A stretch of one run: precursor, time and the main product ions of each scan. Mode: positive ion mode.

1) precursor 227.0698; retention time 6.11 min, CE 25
84.9601 = 23
90.9769 = 100
125.9862 = 12
143.9965 = 19
158.9637 = 18
163.0274 = 5

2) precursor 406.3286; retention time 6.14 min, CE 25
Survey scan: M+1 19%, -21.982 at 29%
90.9767 = 9
214.0855 = 5
301.8324 = 6
360.3224 = 70
378.3191 = 15
396.3311 = 11
406.3245 = 100

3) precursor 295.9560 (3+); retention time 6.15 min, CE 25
90.9770 = 100
97.1014 = 5
135.1164 = 5
168.9637 = 10
228.0372 = 21
261.2558 = 10
278.2173 = 8
279.2310 = 8
279.2673 = 13

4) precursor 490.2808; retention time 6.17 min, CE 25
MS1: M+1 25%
360.3230 = 100

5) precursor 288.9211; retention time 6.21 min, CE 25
90.9769 = 100
220.9340 = 58

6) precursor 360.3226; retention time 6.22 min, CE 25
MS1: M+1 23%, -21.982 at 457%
301.8352 = 1
360.3229 = 100

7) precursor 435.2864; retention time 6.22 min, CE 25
80.9480 = 5
90.9769 = 8
158.0107 = 7
170.0108 = 6
172.0262 = 7
174.0053 = 8
176.0215 = 6
184.0263 = 15
186.0425 = 8
188.0213 = 18
198.0420 = 13
202.0366 = 13
212.0572 = 9
213.9776 = 4
216.0529 = 5
226.0740 = 6
240.0897 = 12
254.1048 = 15
268.1211 = 5
282.1344 = 12
296.1514 = 14
301.8351 = 6
310.1677 = 7
394.2590 = 100
435.2862 = 9

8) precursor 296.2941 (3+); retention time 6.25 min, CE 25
80.9481 = 3
81.0702 = 2
83.0860 = 5
85.1014 = 2
90.9770 = 22
95.0859 = 4
97.1015 = 6
100.0759 = 3
109.1014 = 3
111.0805 = 2
111.1171 = 4
114.0913 = 4
121.1009 = 3
123.1169 = 2
125.0961 = 2
125.1328 = 2
128.1067 = 3
135.1167 = 4
137.1323 = 2
139.1116 = 2
142.1225 = 2
149.1322 = 4
156.1382 = 2
163.1481 = 3
170.1537 = 2
177.1629 = 2
198.1851 = 2
226.2161 = 2
228.0373 = 4
232.9279 = 7
250.9384 = 3
261.2570 = 15
278.2186 = 2
279.2317 = 4
279.2678 = 18
296.2942 = 100

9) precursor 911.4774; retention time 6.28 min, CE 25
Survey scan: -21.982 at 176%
509.2031 = 100
911.4786 = 55

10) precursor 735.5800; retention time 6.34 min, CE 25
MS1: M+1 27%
86.0968 = 4
173.9851 = 4
184.0730 = 100
185.0760 = 15
301.8458 = 4
365.3444 = 5
391.2538 = 20
405.2331 = 8
409.2638 = 12
410.2729 = 21
423.2417 = 21
437.2195 = 8
455.2354 = 4
652.0606 = 4
676.5259 = 18

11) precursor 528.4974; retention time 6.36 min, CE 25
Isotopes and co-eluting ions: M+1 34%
90.9769 = 2
200.2006 = 6
214.8479 = 1
272.2576 = 16
283.2628 = 14
290.2660 = 1
324.8910 = 3
392.8782 = 3
460.2044 = 1
466.4612 = 2
510.4867 = 1
528.4979 = 100

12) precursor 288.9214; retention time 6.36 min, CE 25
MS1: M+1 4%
90.9769 = 100
220.9340 = 57

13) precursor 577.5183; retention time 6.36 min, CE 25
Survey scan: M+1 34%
81.0701 = 13
83.0859 = 12
85.1013 = 7
90.9770 = 4
93.0702 = 3
95.0858 = 20
97.1013 = 9
107.0854 = 2
109.1014 = 11
111.1167 = 7
121.1009 = 8
123.1165 = 7
128.0241 = 2
135.1166 = 6
137.1318 = 3
149.1326 = 2
239.0944 = 5
239.2358 = 8
247.2422 = 2
265.2523 = 8
288.9227 = 3
301.8301 = 3
330.8433 = 2
355.0701 = 4
441.8082 = 2
527.2388 = 2
577.5153 = 100

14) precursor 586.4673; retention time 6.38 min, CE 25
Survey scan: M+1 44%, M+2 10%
284.2942 = 38
586.4667 = 100

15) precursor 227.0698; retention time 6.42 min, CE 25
84.9601 = 26
90.9769 = 100
102.9706 = 4
125.9861 = 13
143.9965 = 21
158.9637 = 17
163.0273 = 7
167.0125 = 4

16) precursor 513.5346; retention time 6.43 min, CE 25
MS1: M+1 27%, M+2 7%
256.2629 = 100
284.2941 = 99
457.2856 = 5
513.5345 = 48

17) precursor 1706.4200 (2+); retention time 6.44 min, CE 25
97.0540 = 23
120.0806 = 34
182.8966 = 25
251.1488 = 31
281.7480 = 28
301.8446 = 57
302.1492 = 32
320.1610 = 27
418.6804 = 25
437.2280 = 100
550.3041 = 30
564.2866 = 29
591.2913 = 32
663.3929 = 29
734.4210 = 37
915.4885 = 39
916.4911 = 36
970.5366 = 38
2782.1001 = 34

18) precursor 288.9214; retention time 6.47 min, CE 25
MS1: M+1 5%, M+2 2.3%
90.9770 = 100
220.9341 = 56

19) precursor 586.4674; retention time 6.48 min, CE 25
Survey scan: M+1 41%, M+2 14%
284.2942 = 34
586.4668 = 100

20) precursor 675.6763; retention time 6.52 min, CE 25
184.0730 = 100
185.0764 = 30
186.0774 = 13
321.3149 = 5
338.3406 = 18

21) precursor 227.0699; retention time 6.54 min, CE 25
84.9601 = 23
90.9770 = 100
102.9705 = 4
125.9862 = 11
143.9965 = 18
158.9639 = 16
163.0275 = 6

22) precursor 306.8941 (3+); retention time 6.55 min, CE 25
90.9770 = 100
158.9633 = 8
216.9000 = 9
238.9065 = 21
260.8867 = 6
289.1789 = 8

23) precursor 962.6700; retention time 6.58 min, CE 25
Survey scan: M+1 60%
104.1075 = 3
135.0220 = 2
301.8393 = 5
415.1746 = 27
462.1360 = 3
471.2366 = 30
479.6832 = 3
485.4937 = 3
487.7928 = 3
527.2993 = 46
563.2266 = 12
581.2385 = 17
583.3643 = 9
619.2898 = 8
637.3012 = 17
639.4275 = 7
675.3514 = 15
693.3568 = 14
731.4158 = 15
749.4204 = 7
917.5445 = 2
962.6689 = 100

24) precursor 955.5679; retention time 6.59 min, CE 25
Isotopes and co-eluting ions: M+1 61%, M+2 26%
955.5671 = 100

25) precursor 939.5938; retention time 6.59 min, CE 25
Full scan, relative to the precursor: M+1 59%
661.4071 = 1
939.5928 = 100

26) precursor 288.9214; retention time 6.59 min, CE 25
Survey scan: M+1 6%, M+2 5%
90.9769 = 100
220.9341 = 58

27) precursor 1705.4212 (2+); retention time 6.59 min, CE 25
97.4164 = 39
104.1074 = 65
110.0710 = 50
120.0809 = 44
200.9325 = 38
208.0335 = 39
218.2692 = 37
251.1505 = 47
278.4991 = 45
301.8102 = 82
301.8506 = 74
320.1591 = 51
324.1428 = 55
373.1884 = 42
437.2284 = 100
444.2260 = 51
550.3098 = 50
591.2905 = 48
600.3480 = 52
623.0963 = 44
729.3004 = 43
734.4213 = 68
786.4293 = 69
899.5101 = 50
915.4917 = 41
1022.4258 = 49
1377.7402 = 58
1548.9318 = 55

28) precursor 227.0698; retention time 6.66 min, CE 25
84.9601 = 23
90.9770 = 100
125.9863 = 10
143.9966 = 19
158.9637 = 16
163.0275 = 6

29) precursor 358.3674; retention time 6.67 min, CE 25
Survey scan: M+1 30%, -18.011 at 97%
80.9482 = 1
90.9768 = 3
116.0523 = 1
152.9456 = 1
161.0188 = 1
168.9634 = 3
220.9349 = 1
221.9387 = 1
222.0046 = 1
248.9452 = 1
290.0062 = 1
298.8781 = 4
298.9217 = 2
301.8364 = 1
316.8885 = 1
339.9002 = 1
340.3581 = 1
358.3679 = 100

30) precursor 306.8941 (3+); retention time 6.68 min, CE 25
90.9770 = 100
158.9637 = 11
216.8989 = 7
238.9068 = 21
260.8875 = 6
289.1798 = 7

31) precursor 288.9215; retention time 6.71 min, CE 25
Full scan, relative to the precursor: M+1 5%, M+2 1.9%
90.9770 = 100
220.9341 = 58

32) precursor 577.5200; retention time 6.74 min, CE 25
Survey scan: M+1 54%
81.0703 = 12
83.0860 = 13
85.1019 = 9
90.9769 = 4
93.0430 = 2
93.0699 = 2
95.0858 = 20
97.1015 = 11
109.1013 = 13
111.1166 = 3
121.1010 = 7
123.1167 = 6
125.1324 = 3
129.1166 = 2
135.1164 = 5
151.1483 = 3
154.1349 = 2
163.1465 = 2
217.1723 = 2
239.0942 = 3
239.2363 = 6
247.2406 = 3
265.2520 = 8
299.0614 = 3
301.8315 = 8
355.0710 = 2
356.0749 = 2
577.5158 = 100

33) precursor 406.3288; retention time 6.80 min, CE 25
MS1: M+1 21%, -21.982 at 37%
80.9486 = 8
90.9768 = 25
135.0022 = 5
136.0072 = 5
160.8975 = 5
174.1301 = 5
220.9336 = 7
301.8309 = 9
332.3676 = 6
360.3233 = 98
406.3278 = 100

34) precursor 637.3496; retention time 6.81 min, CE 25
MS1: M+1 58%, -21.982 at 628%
90.9768 = 2
301.8329 = 6
489.2596 = 3
507.3228 = 2
513.4409 = 2
581.2484 = 2
637.3485 = 100

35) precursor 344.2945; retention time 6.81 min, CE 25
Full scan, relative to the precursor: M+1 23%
344.2940 = 100

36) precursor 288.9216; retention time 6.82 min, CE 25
90.9769 = 100
220.9341 = 60

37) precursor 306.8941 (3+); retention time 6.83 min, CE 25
90.9770 = 100
158.9641 = 10
216.8984 = 8
238.9072 = 21
260.8872 = 6
289.1795 = 9

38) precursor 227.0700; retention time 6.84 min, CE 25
84.9601 = 24
90.9770 = 100
125.9862 = 11
143.9966 = 19
158.9638 = 16
163.0276 = 5

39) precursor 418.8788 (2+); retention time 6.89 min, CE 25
85.1015 = 31
90.9770 = 63
127.1480 = 7
147.0800 = 4
149.0230 = 41
167.0331 = 5
217.9819 = 4
220.9342 = 46
220.9563 = 5
282.9044 = 71
282.9384 = 6
288.9229 = 19
300.9138 = 22
301.8433 = 5
323.9308 = 7
350.8918 = 100
350.9758 = 9

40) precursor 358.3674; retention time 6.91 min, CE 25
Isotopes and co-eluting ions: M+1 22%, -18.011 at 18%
80.9479 = 1
90.9770 = 3
130.0360 = 1
161.0181 = 1
168.9634 = 3
220.9350 = 2
221.9361 = 1
290.0089 = 1
298.8777 = 2
298.9198 = 1
301.8307 = 4
340.3574 = 1
358.3678 = 100

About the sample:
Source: Homo sapiens
MS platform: ABI Sciex 6600 TripleTOF
Material: Cultured cells
Strain: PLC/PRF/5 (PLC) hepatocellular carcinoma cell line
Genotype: circLARP2 knockout
Sample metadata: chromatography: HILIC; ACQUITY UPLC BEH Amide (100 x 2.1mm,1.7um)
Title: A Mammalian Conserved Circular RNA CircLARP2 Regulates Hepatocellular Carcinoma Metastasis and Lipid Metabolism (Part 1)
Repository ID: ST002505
